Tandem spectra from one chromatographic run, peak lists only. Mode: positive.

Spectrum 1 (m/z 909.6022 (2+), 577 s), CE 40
top: [300.982,518.326]
high: [300.940,710.074,146.982,804.547]
mid: [881.758,1453.576,1087.715,653.477,439.737,309.967,157.474,745.482,1524.420,461.145,153.679]

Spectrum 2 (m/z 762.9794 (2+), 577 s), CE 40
top: [184.073]
mid: [185.077,125.000,186.078]
low: [213.475,762.980,515.313]

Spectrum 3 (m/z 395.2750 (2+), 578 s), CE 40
top: [267.647]
high: [157.537,148.532,129.524,276.652,184.073]
mid: [268.148,395.275,104.107,112.991,138.530,86.097]
low: [312.221,258.641,277.154,240.100,56.966,131.002,313.203,210.968,120.519,57.071,478.329,283.660,180.957,125.000,216.102,164.545]

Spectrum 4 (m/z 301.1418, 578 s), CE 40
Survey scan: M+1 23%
top: [301.141]
low: [245.079,62.061,184.073,99.922,174.226]

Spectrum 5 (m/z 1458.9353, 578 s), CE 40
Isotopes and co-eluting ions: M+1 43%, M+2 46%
top: [518.322]
high: [104.107,459.248]
mid: [146.982]
low: [313.274,214.794,519.324]

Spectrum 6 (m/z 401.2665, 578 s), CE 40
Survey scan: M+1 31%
top: [401.266]
low: [300.963,123.044,163.027,55.055,201.089]

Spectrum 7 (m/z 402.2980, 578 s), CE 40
top: [402.302]
high: [275.237]
mid: [371.256,284.242]
low: [275.739,387.286,291.251,312.220,56.966,256.265,104.107,300.971]

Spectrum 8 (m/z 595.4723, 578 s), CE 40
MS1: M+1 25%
top: [340.216,312.221]
high: [84.960]
mid: [294.211,358.227,330.232]
low: [310.205,341.219]

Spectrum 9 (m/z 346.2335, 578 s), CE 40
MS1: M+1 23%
top: [90.977]
low: [278.245]

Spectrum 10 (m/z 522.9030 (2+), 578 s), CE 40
top: [184.073]
mid: [86.097,395.275,125.000]
low: [157.538,267.647,104.107,185.077,148.532,395.776]

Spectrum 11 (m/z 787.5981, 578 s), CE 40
top: [184.073]
mid: [185.077,86.097,125.000,186.078]
low: [87.100,215.170]

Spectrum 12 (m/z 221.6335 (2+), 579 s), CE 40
top: [90.977,58.066]
mid: [138.091]
low: [95.086,81.070,96.081,67.055,109.101,160.076,218.078,148.075]

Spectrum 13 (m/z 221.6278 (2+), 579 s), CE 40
top: [90.977,58.066]
mid: [95.086,81.070]
low: [138.091,96.081,215.246,67.055,215.225,218.098,148.076,109.101,160.076,74.061,215.267]

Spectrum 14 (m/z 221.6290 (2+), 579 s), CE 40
top: [90.977,58.066]
mid: [214.627,95.086]
low: [81.070,138.092,96.081,109.101,300.969,67.055,160.076,148.076]

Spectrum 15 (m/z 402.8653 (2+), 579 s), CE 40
top: [275.237]
high: [402.865,165.620,156.612,275.739]
mid: [387.286,371.256,284.242,174.625,149.546]
low: [147.609,291.250,387.787,284.743,104.104,166.121,157.114,240.158,312.220]

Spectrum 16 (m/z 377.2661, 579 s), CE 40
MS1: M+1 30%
top: [377.266]
low: [214.788,300.975]

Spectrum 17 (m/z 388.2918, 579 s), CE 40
top: [360.259,342.249]
high: [332.265,314.254]
mid: [356.189,296.244,343.251,324.239,361.262,356.264,294.228]
low: [374.276,278.233,214.785,292.213,104.107,89.964,333.267,315.256]

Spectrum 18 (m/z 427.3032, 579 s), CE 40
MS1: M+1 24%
top: [427.303]
low: [300.948,90.977,95.086,69.070,109.065]

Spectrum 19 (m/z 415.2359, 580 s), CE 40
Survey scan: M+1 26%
top: [313.205]
high: [415.231,331.215]
mid: [295.194,369.231,56.966,314.208]
low: [327.220,287.237,112.991,131.002]

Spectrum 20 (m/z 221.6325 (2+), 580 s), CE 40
top: [90.977]
high: [58.066]
mid: [300.962,81.070,95.086]
low: [138.092,67.055,109.102,96.081,160.076]

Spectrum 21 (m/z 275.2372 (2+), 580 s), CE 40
top: [275.237]
high: [165.620,156.614]
mid: [174.625,284.243]
low: [291.250,172.627,149.550,56.965,258.642,147.609,295.752,166.121,300.985,312.221,284.745,300.942,90.977,257.266,57.070,62.576,175.127,256.264,163.622,104.107,183.630,180.958,291.751]

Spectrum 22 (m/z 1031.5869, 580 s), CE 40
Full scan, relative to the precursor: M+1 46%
top: [963.602]
high: [300.986,300.930]
mid: [683.363,521.308,710.863,229.159,524.554,400.678,86.070]

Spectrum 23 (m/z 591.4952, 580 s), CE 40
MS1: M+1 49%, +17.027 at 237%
top: [591.499]
low: [300.967,104.107,86.097,461.204,95.086,314.064,275.189,57.058,321.721,65.067,65.988]

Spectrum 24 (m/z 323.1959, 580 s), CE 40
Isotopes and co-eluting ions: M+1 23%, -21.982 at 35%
top: [323.195]
low: [300.974,275.237,310.204]

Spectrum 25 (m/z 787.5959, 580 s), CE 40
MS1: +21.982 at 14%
top: [184.073]
mid: [185.077,86.097,125.000,186.078]
low: [87.100,60.081]

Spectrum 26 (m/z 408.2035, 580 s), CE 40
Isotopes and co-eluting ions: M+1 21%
top: [278.245]
low: [152.948,279.249,170.957,90.977,268.150,184.074]

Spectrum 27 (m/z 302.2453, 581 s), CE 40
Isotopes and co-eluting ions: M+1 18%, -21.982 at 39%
top: [302.245]
low: [250.773]

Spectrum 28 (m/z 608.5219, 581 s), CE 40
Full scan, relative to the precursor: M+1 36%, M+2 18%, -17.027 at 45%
top: [353.266]
mid: [300.960,437.203,278.246]
low: [184.075,354.266,505.186,64.978,96.091]

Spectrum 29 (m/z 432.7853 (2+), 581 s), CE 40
top: [432.786]
high: [157.538]
mid: [129.525,313.205,184.073,148.532,267.647,104.107,478.329,213.801,138.530,86.097,112.991,276.652]
low: [313.271,331.215,240.100,164.545,120.519,369.231,131.001,71.086,295.196,125.000,268.149,258.641,479.334,166.543]

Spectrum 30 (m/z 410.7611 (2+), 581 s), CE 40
top: [319.194,502.329]
high: [337.205,86.097]
mid: [267.647,395.275,157.538,163.015,125.000,320.198,503.332,184.073,129.524,148.532]
low: [338.207,339.221,276.653,351.220,504.343,81.070,95.086,83.086,71.074,104.107,395.776,321.210,317.179,67.055]

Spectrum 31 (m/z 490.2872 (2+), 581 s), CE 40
top: [490.286]
high: [350.167,319.194]
mid: [337.205,350.668]
low: [98.976,170.996,81.070,110.976,85.029,158.997,95.086,214.512,320.197,97.029,337.272,91.039,219.052,73.029,338.209,69.070,143.002,128.986,109.102,219.018,321.050,409.261,83.086]

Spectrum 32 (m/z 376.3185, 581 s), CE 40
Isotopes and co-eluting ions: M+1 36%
top: [376.319]
low: [344.209,215.125,316.213,88.953,300.973,57.071,215.100,362.218,345.214,334.222,334.261,298.205,302.250]

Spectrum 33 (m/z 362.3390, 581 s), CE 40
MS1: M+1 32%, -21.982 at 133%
top: [90.977,362.340]
high: [158.964,226.952]
low: [300.972]

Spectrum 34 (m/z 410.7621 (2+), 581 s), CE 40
top: [319.194]
high: [337.205,502.329,86.097]
mid: [163.015,125.000,267.647,320.198,503.333,395.274,184.073,157.538,338.208]
low: [351.220,504.343,81.070,339.221,129.524,67.055,148.532,71.074,83.086,317.178,270.642,180.957,214.520,95.086,69.071]

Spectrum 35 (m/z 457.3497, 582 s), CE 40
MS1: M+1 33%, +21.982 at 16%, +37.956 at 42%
top: [457.350]
low: [214.101,261.131,300.961,217.077,217.098,214.136,214.070]

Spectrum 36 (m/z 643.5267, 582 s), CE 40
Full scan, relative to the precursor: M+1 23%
top: [643.527]
mid: [215.027]
low: [300.954,299.195,104.108,158.085,88.972,225.143,305.975]

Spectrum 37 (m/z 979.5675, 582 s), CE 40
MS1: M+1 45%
top: [979.571]
low: [300.951,319.193,717.334,337.203,108.844,523.257,98.975,158.997,185.014,293.052,295.742,285.765]

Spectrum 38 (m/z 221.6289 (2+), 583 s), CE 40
top: [90.977]
high: [58.066]
mid: [214.519]
low: [138.092,95.086,96.081,81.071]

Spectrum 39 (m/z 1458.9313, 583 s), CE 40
top: [518.323]
high: [104.107,519.325,459.249]
mid: [300.966,146.982,460.250,313.274]
low: [300.910,301.020,314.279,105.110,914.815,1355.220,236.884,716.735]

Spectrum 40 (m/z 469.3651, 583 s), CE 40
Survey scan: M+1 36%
top: [469.370]
low: [300.969,90.977,232.929,135.004,442.173,332.946,437.201,449.339,64.978,329.172]

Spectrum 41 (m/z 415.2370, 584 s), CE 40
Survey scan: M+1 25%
top: [313.205]
high: [331.216,415.232]
mid: [295.195,369.231,56.966]
low: [347.196,119.086,314.207,327.221,112.991,90.977,131.001]

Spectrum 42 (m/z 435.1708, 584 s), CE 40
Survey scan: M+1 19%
top: [299.196]
mid: [90.977,367.183]
low: [300.199]

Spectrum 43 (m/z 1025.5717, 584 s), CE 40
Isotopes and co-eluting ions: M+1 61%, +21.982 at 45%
top: [717.337,319.194]
high: [337.204,300.949]
mid: [979.564,293.054,98.976,709.741,158.997,523.259,321.049,300.990,170.997,555.283,112.991,361.205,143.002,279.040,131.002,797.826,84.960]
low: [237.028,249.800,140.142]

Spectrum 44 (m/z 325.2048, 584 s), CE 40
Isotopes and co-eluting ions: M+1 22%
top: [311.189]
high: [293.179]
mid: [62.062,56.967,325.204]
low: [312.192,312.223,56.963]

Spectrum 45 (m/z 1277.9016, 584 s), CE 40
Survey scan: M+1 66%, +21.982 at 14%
top: [184.074]
mid: [782.570,125.000,496.340,104.107]
low: [1277.906,98.985]

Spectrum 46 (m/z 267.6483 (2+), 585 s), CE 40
top: [157.538,267.647,129.524]
high: [148.532,184.074,104.107,138.530]
mid: [112.992,276.652,215.637,86.097,57.071,131.002,164.546,56.965,136.062,166.543,258.642,215.664,313.203,83.086,95.086,71.086]
low: [69.070,210.968,296.058,180.957,198.969]

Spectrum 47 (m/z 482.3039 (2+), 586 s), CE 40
top: [321.228,342.178]
high: [155.019,337.274,347.196,303.217,81.070,216.336,342.680,95.086,437.218,173.030,67.055]
mid: [351.183,69.071,90.977,143.019,211.064,185.029,322.231,305.072,184.074,146.981,245.050,97.028,339.234,499.321,599.495]

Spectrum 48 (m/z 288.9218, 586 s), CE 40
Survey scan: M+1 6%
top: [90.977]
high: [256.264,220.935]
mid: [257.267]
low: [88.076,57.071]

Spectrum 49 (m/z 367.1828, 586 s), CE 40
top: [339.240]
high: [299.196,84.959]
mid: [337.225,321.229]
low: [319.215,56.965,338.236,214.222,357.250,300.200,90.976,214.248]

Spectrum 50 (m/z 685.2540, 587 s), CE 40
top: [437.204]
high: [617.265,286.990,300.967]
low: [124.937,618.271,639.243,353.268,359.897,613.197,77.945]

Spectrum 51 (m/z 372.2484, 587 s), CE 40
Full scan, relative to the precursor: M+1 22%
top: [90.977]
high: [304.261]
low: [340.215,312.220,84.960]

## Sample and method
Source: Triticum aestivum
MS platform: Thermo Q Exactive HF-X Orbitrap
Strain: Zhoumai 22
Method: positive polarity, C18
Extract: 80% methanol
Material: grain
Sample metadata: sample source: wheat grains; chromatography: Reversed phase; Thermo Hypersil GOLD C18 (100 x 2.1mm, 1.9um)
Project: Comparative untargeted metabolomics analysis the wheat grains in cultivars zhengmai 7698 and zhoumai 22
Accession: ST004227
